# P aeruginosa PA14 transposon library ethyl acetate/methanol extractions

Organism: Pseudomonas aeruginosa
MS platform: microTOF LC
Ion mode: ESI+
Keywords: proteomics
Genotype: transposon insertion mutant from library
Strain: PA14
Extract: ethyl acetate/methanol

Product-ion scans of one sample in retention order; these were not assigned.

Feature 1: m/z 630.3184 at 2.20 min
84.047 28
101.070 28
129.102 184
147.078 159
195.114 34
212.147 34
215.138 31
217.117 57
222.127 54
228.127 27
240.138 105
244.129 999
245.125 129
284.116 58
328.686 31
343.208 43
359.202 69
360.205 40
369.191 72
370.188 32
384.669 32
387.199 57
391.198 140
393.221 28
456.269 42
484.257 66
627.301 28
630.327 130

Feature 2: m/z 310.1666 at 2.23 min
70.064 163
104.051 202
111.052 107
120.083 190
129.101 313
130.078 135
131.055 163
147.117 147
148.079 111
158.057 115
179.092 115
182.013 95
182.116 111
200.123 155
217.136 654
218.136 174
226.155 325
227.149 198
229.101 123
243.115 155
244.166 999
245.135 178
246.116 99
252.081 127
255.127 147
261.076 99
290.167 99
308.108 115

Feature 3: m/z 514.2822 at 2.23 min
147.103 120
155.079 336
159.079 170
169.127 200
187.076 302
188.074 148
197.127 506
210.091 120
211.146 194
215.138 170
229.153 342
230.157 126
237.061 123
243.137 318
244.129 130
261.138 126
271.183 117
284.129 999
285.131 163
307.152 120
322.126 136
337.111 117
369.225 219
383.194 355
415.221 894
416.215 130
417.208 120
419.191 204

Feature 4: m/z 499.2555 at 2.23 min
110.069 229
126.056 134
136.073 190
155.090 236
183.148 157
191.080 524
194.109 134
198.123 138
217.116 730
218.121 193
219.120 154
226.117 154
229.157 236
244.132 220
266.122 334
296.162 288
297.158 154
302.143 344
314.173 570
318.153 226
346.160 282
352.142 275
353.150 200
363.179 481
446.220 183
447.215 187
474.213 999
475.203 197

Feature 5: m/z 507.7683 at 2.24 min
70.065 244
110.073 213
120.080 285
155.085 230
181.097 384
183.144 258
191.080 151
208.105 155
213.121 148
215.135 223
217.117 999
229.156 155
230.147 206
237.120 240
243.125 148
244.171 258
266.121 336
310.171 148
314.171 662
328.686 227
342.181 165
345.170 319
346.155 281
351.208 158
363.176 409
384.156 148
473.242 179
474.213 402

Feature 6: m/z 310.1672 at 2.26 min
70.064 399
84.079 99
97.042 53
98.062 46
103.060 46
104.049 158
106.051 59
120.080 392
121.085 68
129.098 151
130.092 135
147.110 486
169.085 48
181.101 53
191.031 57
201.106 57
209.125 105
211.090 68
213.067 59
217.133 473
218.136 91
226.152 224
227.143 87
244.165 999
245.165 219
246.164 68
300.173 169
301.168 61

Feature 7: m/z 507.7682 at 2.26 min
70.065 121
101.070 164
110.072 258
155.088 211
191.078 133
195.107 100
208.108 136
215.141 86
217.117 999
218.123 139
229.149 124
235.117 102
237.115 172
246.123 127
249.099 127
266.123 502
296.159 91
314.172 536
345.173 208
346.150 153
363.178 200
365.190 86
446.220 130
473.212 147
474.208 287
475.211 86
476.246 102
491.228 97

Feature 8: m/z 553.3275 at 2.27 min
70.063 61
147.076 165
166.098 40
169.135 42
183.147 155
184.100 90
185.105 40
193.054 40
211.146 246
212.106 338
213.121 103
217.126 40
229.152 341
230.122 172
239.140 40
244.130 999
245.115 611
246.117 41
247.137 49
277.093 42
285.129 44
307.129 40
308.166 42
325.191 117
326.206 44
343.200 80
365.169 43
553.328 69

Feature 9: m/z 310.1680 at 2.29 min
70.064 295
84.078 161
98.047 24
104.051 289
115.088 28
120.082 569
121.086 61
125.068 55
129.099 109
130.086 145
147.113 539
148.107 27
153.106 29
181.099 42
183.150 25
199.135 38
201.098 28
209.128 71
217.133 635
218.136 154
226.156 228
227.139 25
228.139 24
244.165 999
245.144 79
246.165 52
274.742 29
300.170 206

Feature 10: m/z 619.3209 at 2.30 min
147.108 175
181.102 52
201.107 204
215.072 52
217.135 52
226.152 216
229.094 69
231.092 64
244.165 999
245.161 147
246.117 80
254.125 77
272.149 54
326.148 54
328.156 86
340.661 54
358.157 87
376.169 291
377.180 71
378.170 74
391.226 103
430.725 55
454.323 58
470.261 80
472.226 78
473.216 118
488.283 158
619.325 278

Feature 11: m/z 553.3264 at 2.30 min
70.061 78
84.070 58
86.092 140
130.055 53
147.073 134
171.072 60
183.149 190
184.102 86
211.143 245
212.103 272
213.102 73
217.083 68
229.154 490
230.121 350
231.108 65
244.130 999
245.124 295
261.127 50
309.150 138
325.183 79
334.979 69
343.195 53
381.125 53
422.248 53
423.218 89
440.249 115
544.379 55
553.334 130

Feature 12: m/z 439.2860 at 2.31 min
72.077 87
86.091 361
98.057 187
102.053 100
116.071 120
153.088 95
181.128 92
183.148 867
184.150 192
189.115 90
197.132 112
208.100 105
211.144 558
212.158 115
213.119 147
217.111 172
219.091 100
229.152 999
242.161 90
244.171 174
245.142 87
248.129 85
279.133 92
296.140 90
326.212 618
327.212 209
339.039 90
421.188 90

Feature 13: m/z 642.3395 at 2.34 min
115.086 79
183.105 62
185.158 99
198.123 129
201.129 68
213.093 61
213.157 194
226.118 999
227.121 125
229.124 230
230.112 104
247.125 81
266.150 100
268.157 78
312.155 460
313.156 172
327.160 65
330.168 148
342.207 66
355.161 348
356.165 68
357.175 86
358.169 72
375.183 92
455.216 182
472.242 757
473.239 202
497.269 76

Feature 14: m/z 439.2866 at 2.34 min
70.060 204
86.097 70
98.057 98
116.069 87
171.063 69
181.051 55
183.147 380
184.157 78
188.046 59
191.066 57
198.081 60
203.091 62
211.143 999
212.141 70
213.123 300
215.137 60
218.130 64
228.088 55
229.153 849
242.102 85
254.139 65
255.167 114
306.149 57
315.145 90
326.208 273
327.201 80
339.133 59
380.168 62

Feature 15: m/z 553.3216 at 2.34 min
86.095 33
98.062 29
155.082 29
167.083 27
169.099 40
183.149 48
195.081 30
197.125 33
211.142 92
212.101 193
213.093 83
229.155 432
230.114 999
231.115 85
239.138 41
244.129 366
245.117 122
267.131 34
308.165 76
309.144 69
310.147 39
314.195 26
325.183 77
327.173 26
343.201 58
351.112 27
440.250 126
553.323 68

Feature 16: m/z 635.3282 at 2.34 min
86.057 42
116.064 50
147.068 43
181.097 78
215.127 43
217.117 320
218.127 79
230.146 41
244.131 140
267.116 169
268.162 41
294.181 69
295.099 49
296.167 68
312.159 52
314.170 999
315.171 150
328.170 109
341.184 378
342.185 75
355.165 48
360.167 42
374.147 42
377.203 41
409.148 41
419.225 83
427.242 61
428.255 57

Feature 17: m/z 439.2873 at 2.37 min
70.060 179
116.068 122
128.047 66
142.078 71
155.145 66
160.082 59
167.113 54
183.148 999
184.157 138
185.090 82
198.099 54
201.125 123
211.143 911
229.155 827
235.122 55
244.145 68
255.167 88
285.150 63
300.142 63
308.202 59
326.209 740
327.193 54
342.145 107
345.691 80
381.200 59
383.231 73
402.676 52
405.084 54

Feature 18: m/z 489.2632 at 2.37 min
70.066 199
84.082 91
86.094 136
116.070 160
136.074 431
155.110 86
183.150 544
184.149 80
190.098 93
201.125 149
211.142 999
212.145 86
217.136 97
233.131 695
244.135 114
245.125 168
261.128 606
262.119 155
263.139 224
264.133 123
271.130 86
279.132 358
289.114 78
338.136 91
344.175 82
356.198 78
376.181 145
377.191 88

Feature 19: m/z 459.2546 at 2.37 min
70.065 104
84.041 60
98.058 110
126.054 60
153.025 50
157.098 119
166.073 54
169.132 233
196.112 52
197.126 238
198.123 59
201.121 52
205.103 77
215.139 109
227.098 55
229.150 274
230.153 52
263.139 999
264.144 97
274.055 62
277.156 65
283.173 62
357.222 97
360.193 405
361.194 90
371.075 67
377.228 52
418.080 62

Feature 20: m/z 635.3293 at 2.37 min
120.072 142
167.118 373
174.095 115
181.102 250
183.149 135
185.096 171
196.054 162
197.107 119
203.091 132
209.094 155
217.123 778
218.113 132
245.127 538
250.081 115
259.074 155
264.133 115
268.160 264
298.136 142
312.147 115
314.173 999
315.181 287
341.182 181
342.183 178
360.190 254
394.177 115
404.122 122
419.241 122
428.268 148

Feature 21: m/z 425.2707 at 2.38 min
70.061 199
98.088 68
114.081 75
116.072 124
147.106 66
152.104 70
167.151 70
169.132 854
170.137 186
183.150 794
184.162 75
185.162 117
191.136 81
197.127 579
198.131 66
211.144 999
215.142 551
217.077 102
226.119 79
229.155 68
247.016 70
254.139 83
260.149 94
279.112 68
286.109 70
310.212 156
312.195 126
328.221 152

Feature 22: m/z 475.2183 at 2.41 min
104.046 34
144.061 34
153.064 35
159.049 37
160.058 34
166.090 41
171.074 236
172.079 40
185.096 36
187.113 38
188.038 38
193.133 62
197.094 37
204.082 43
211.108 34
212.104 42
213.085 41
219.078 89
229.155 999
230.160 104
231.160 35
245.136 34
247.116 35
251.070 34
254.190 36
274.108 37
323.116 42
372.157 41

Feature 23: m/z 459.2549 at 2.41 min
70.063 74
72.077 37
98.062 94
107.045 31
126.055 37
136.077 36
138.050 32
156.099 43
169.132 322
184.108 33
195.107 115
197.126 230
201.107 56
227.112 51
238.092 40
247.116 33
260.036 37
263.139 999
264.136 58
306.140 70
331.000 32
348.178 37
360.191 578
361.198 182
362.198 48
381.150 41
428.928 44
436.219 32

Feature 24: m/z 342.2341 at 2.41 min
70.063 215
71.058 64
86.092 89
95.055 71
135.063 58
140.140 67
141.153 53
150.051 78
172.115 58
183.147 78
183.236 55
195.131 55
204.064 67
205.067 64
211.173 67
215.090 69
226.138 89
227.112 58
227.184 55
229.153 999
230.159 289
231.164 84
236.021 64
238.151 71
254.048 58
286.055 82
298.158 80
339.673 67

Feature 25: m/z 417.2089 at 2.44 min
70.062 451
84.088 65
116.071 140
120.085 65
126.055 113
127.087 774
128.089 63
137.071 80
138.050 90
139.997 95
155.080 999
156.081 68
171.113 195
185.165 60
189.071 93
201.103 60
217.129 125
229.158 73
245.126 83
263.147 85
272.927 83
274.161 63
283.173 85
285.086 68
294.154 75
303.165 63
312.176 78
370.167 75

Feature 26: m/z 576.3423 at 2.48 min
70.062 150
110.069 285
174.128 113
178.134 289
183.148 743
184.169 113
211.141 999
213.108 113
223.158 740
224.162 338
225.094 263
229.165 267
231.127 124
234.125 120
251.148 789
252.151 146
303.142 124
316.130 180
319.106 116
326.205 297
331.157 169
347.174 131
363.125 124
375.225 146
427.108 116
435.128 131
436.712 120
461.282 180

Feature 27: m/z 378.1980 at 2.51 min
70.064 238
84.082 103
86.094 203
87.053 108
99.043 111
120.081 106
125.074 146
150.054 103
157.065 214
162.057 97
166.070 144
167.082 566
175.068 119
183.148 287
184.107 482
195.081 179
203.067 138
212.104 671
213.095 114
219.025 95
223.101 103
228.127 97
229.155 999
239.132 181
301.127 103
309.149 374
310.139 103
326.173 106

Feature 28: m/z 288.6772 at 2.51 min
70.063 288
80.052 88
86.095 141
93.047 79
110.071 999
111.074 153
116.073 209
132.036 85
138.066 106
145.042 85
167.143 79
176.062 103
178.130 699
193.134 79
196.130 97
198.063 68
201.098 141
206.073 100
223.152 784
224.155 220
233.151 94
245.126 73
247.046 73
251.148 344
252.146 103
260.201 68
272.170 91
279.155 76

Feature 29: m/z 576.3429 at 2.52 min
110.068 237
116.070 172
138.058 67
178.134 289
183.149 390
188.065 69
199.096 75
211.144 696
212.145 135
223.155 999
224.157 146
229.155 378
251.152 722
252.149 115
265.077 65
320.099 71
321.206 67
326.212 281
339.204 73
345.679 67
348.196 75
355.129 63
428.160 75
433.292 95
462.223 152
474.168 71
476.261 75
489.996 81

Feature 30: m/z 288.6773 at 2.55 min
70.067 99
95.006 54
95.055 51
110.071 999
111.074 84
115.084 56
116.071 366
131.071 53
138.065 46
139.071 48
146.080 68
177.085 45
178.132 835
179.134 122
187.017 50
194.047 45
202.097 48
206.127 132
208.044 63
208.146 54
218.139 51
223.156 538
224.156 228
233.141 93
235.150 46
246.131 46
249.144 57
251.152 367

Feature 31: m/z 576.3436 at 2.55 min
110.070 143
116.066 194
138.069 93
178.132 325
183.147 453
184.149 123
211.142 466
212.144 98
217.110 56
223.154 999
224.157 317
229.158 148
235.106 81
239.136 105
244.139 58
251.152 845
252.147 183
254.150 60
291.221 56
326.210 481
327.191 76
365.181 93
394.114 61
433.296 78
439.307 116
442.191 58
461.291 121
491.775 70

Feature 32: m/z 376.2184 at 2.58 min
70.062 56
104.059 138
111.072 54
116.071 63
120.081 367
150.067 65
153.143 58
167.085 54
182.064 71
183.145 119
193.053 63
200.059 69
201.143 69
205.094 58
212.105 75
229.154 999
230.156 96
232.108 75
233.131 56
242.112 56
251.919 85
263.145 96
276.170 56
294.085 56
310.096 56
328.165 63
339.156 77
356.704 58

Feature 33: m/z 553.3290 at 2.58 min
70.065 71
123.117 100
129.108 78
130.054 64
139.989 73
141.108 62
183.149 296
185.085 76
195.109 74
201.125 118
211.144 165
212.101 165
213.126 100
229.156 999
230.155 69
231.111 82
244.129 100
247.119 129
266.146 73
308.150 67
309.146 80
326.204 959
327.209 485
330.224 80
340.672 67
439.182 109
439.286 111
465.188 73

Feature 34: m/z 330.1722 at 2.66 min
70.064 188
71.064 89
72.078 188
84.041 338
103.060 82
118.089 95
120.079 496
137.068 78
139.089 104
141.100 260
151.076 80
152.090 152
167.105 78
169.096 955
183.110 203
199.116 228
201.117 99
217.132 999
225.136 89
227.104 160
245.124 142
246.135 135
249.145 106
270.159 393
271.167 97
298.155 672
299.163 106
316.167 228

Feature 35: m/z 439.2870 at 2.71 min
86.096 64
98.062 93
116.066 179
140.148 80
153.111 77
156.044 73
167.136 62
176.093 64
183.148 640
184.155 198
205.085 68
211.141 533
212.146 135
217.130 82
219.082 82
229.154 999
230.158 115
231.140 60
301.148 66
324.222 146
326.204 873
327.210 95
332.662 128
339.825 82
349.672 64
394.192 97
394.695 62
419.658 70

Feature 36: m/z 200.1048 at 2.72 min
95.049 58
104.052 56
116.046 79
130.059 72
144.071 72
145.057 61
155.058 65
158.056 191
159.071 301
160.074 72
162.054 147
167.077 65
168.081 269
169.085 51
170.064 51
172.076 128
173.087 61
174.976 75
183.064 128
184.075 999
185.081 257
186.093 79
187.095 61
198.152 68
200.105 924

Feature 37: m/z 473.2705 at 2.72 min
70.062 45
86.098 39
136.043 46
148.074 38
165.097 54
181.139 45
183.153 73
204.237 51
211.129 45
215.143 58
217.132 445
218.133 65
222.022 51
226.186 43
229.151 999
230.153 275
244.149 39
245.125 127
246.105 46
255.146 39
297.190 39
337.182 46
376.216 60
377.221 45
422.241 38
422.706 50
434.158 54
457.228 37

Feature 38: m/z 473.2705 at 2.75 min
120.081 56
136.073 64
157.107 39
165.097 44
168.083 46
177.101 56
195.114 39
203.018 49
207.025 39
209.130 46
217.131 391
225.097 47
229.154 999
230.159 154
233.141 47
236.142 46
238.151 56
239.155 41
245.122 97
247.048 97
254.129 69
261.125 44
263.142 71
264.091 49
281.053 49
360.179 58
376.213 100
402.138 61

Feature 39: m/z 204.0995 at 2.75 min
92.065 57
130.068 83
132.084 54
143.062 75
146.057 78
150.035 88
159.066 999
160.071 306
161.092 67
162.056 117
172.077 156
175.061 99
186.051 80
202.120 257

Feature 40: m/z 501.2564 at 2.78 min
70.062 101
120.079 65
127.084 50
133.059 72
136.073 217
155.082 186
156.084 52
183.149 273
188.107 85
204.143 90
211.143 61
213.086 360
217.135 194
230.113 999
231.117 94
233.127 149
240.174 59
245.130 126
252.136 180
253.141 53
261.122 129
301.193 108
318.138 68
337.226 274
338.227 56
365.218 101
399.207 48
408.200 85

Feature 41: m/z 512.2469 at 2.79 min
119.049 157
127.088 116
136.075 999
191.092 116
213.086 130
217.134 847
229.158 155
230.109 281
233.125 469
245.131 177
252.088 141
257.146 102
261.122 130
284.140 110
304.331 105
337.220 212
346.118 121
350.686 121
359.204 309
383.681 110
386.207 124
387.210 116
390.188 113
414.205 108
474.278 108
475.726 229
502.268 262
506.280 130

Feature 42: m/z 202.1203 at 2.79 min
84.955 100
103.047 103
130.059 73
145.061 67
158.061 67
159.069 999
160.077 646
172.074 156
186.056 87
197.068 67
200.114 97
202.119 719

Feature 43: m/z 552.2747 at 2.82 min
86.098 105
138.051 85
155.082 135
170.138 102
178.130 102
179.084 90
188.074 100
202.066 90
211.146 132
227.092 105
229.153 446
230.153 100
244.129 135
296.137 87
297.134 92
310.074 105
324.213 174
337.226 127
338.253 92
403.201 87
408.182 145
413.176 110
421.175 97
439.198 610
440.201 135
494.181 110
506.284 102
552.278 999

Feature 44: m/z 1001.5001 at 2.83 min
155.082 193
183.146 229
224.140 95
230.114 595
233.126 124
245.124 141
252.139 217
261.124 269
262.127 90
268.161 109
301.195 129
337.223 999
338.224 86
365.220 799
366.220 172
390.185 102
408.183 152
440.242 90
484.294 82
505.245 175
512.289 118
562.273 124
577.301 98
594.331 567
595.328 220
741.382 90
772.400 124
1001.501 337

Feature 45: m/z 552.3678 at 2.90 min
70.062 245
86.098 97
98.062 105
101.064 119
133.063 90
147.075 97
183.150 447
188.152 126
195.114 112
197.122 112
211.015 130
211.145 393
229.154 999
230.149 159
239.145 97
244.134 162
256.176 137
289.147 97
314.139 94
343.254 97
414.672 123
421.279 108
435.128 123
476.724 94
495.201 123
504.221 151
505.280 94
541.780 112

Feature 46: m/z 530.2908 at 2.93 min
120.081 74
127.085 141
155.081 247
156.075 61
200.195 59
211.173 61
229.156 999
230.150 91
258.138 63
274.149 116
284.150 95
286.174 91
288.085 72
327.115 55
364.170 57
369.665 57
370.204 70
381.660 84
383.243 53
386.683 55
399.191 76
399.701 57
415.191 91
419.123 57
438.191 67
473.792 55
474.680 78
509.170 76

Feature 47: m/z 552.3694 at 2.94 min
86.098 41
119.049 43
136.073 34
155.098 37
183.149 386
196.121 36
211.142 470
212.144 33
217.133 36
222.016 33
229.155 999
230.158 121
249.768 41
254.109 40
260.170 41
265.066 45
268.157 34
284.161 33
305.177 36
324.125 33
324.237 74
342.240 48
400.109 36
407.692 35
439.277 41
442.257 51
471.187 33
487.219 41

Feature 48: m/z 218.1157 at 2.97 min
84.041 48
105.036 35
116.043 57
117.055 57
120.032 57
130.065 158
144.045 54
145.044 57
146.064 44
148.043 48
158.059 148
159.065 999
160.067 163
161.047 52
161.133 54
162.051 219
168.083 46
170.056 37
172.078 44
175.062 91
176.071 104
179.058 72
185.087 56
186.087 252
187.092 96
200.113 65
216.142 100
218.117 704

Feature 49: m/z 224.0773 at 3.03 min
101.950 58
152.047 231
153.045 99
168.083 56
170.056 82
174.987 56
178.029 154
179.060 999
180.064 180
181.071 121
196.085 48
197.068 106
198.072 58
206.072 69
207.055 422
208.061 61
209.024 52
216.017 43
224.075 130

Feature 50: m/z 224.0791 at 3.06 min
69.031 30
105.972 25
115.057 25
120.046 22
130.037 88
152.043 26
170.056 26
171.054 30
178.027 28
179.060 999
180.062 146
181.073 122
184.969 22
195.069 22
197.069 120
198.081 22
206.045 34
207.054 462
208.056 70

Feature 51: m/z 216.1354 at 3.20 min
120.046 148
130.066 52
131.064 76
144.000 64
159.067 999
160.073 136
172.072 274
173.087 105
175.063 50
183.072 107
198.081 48
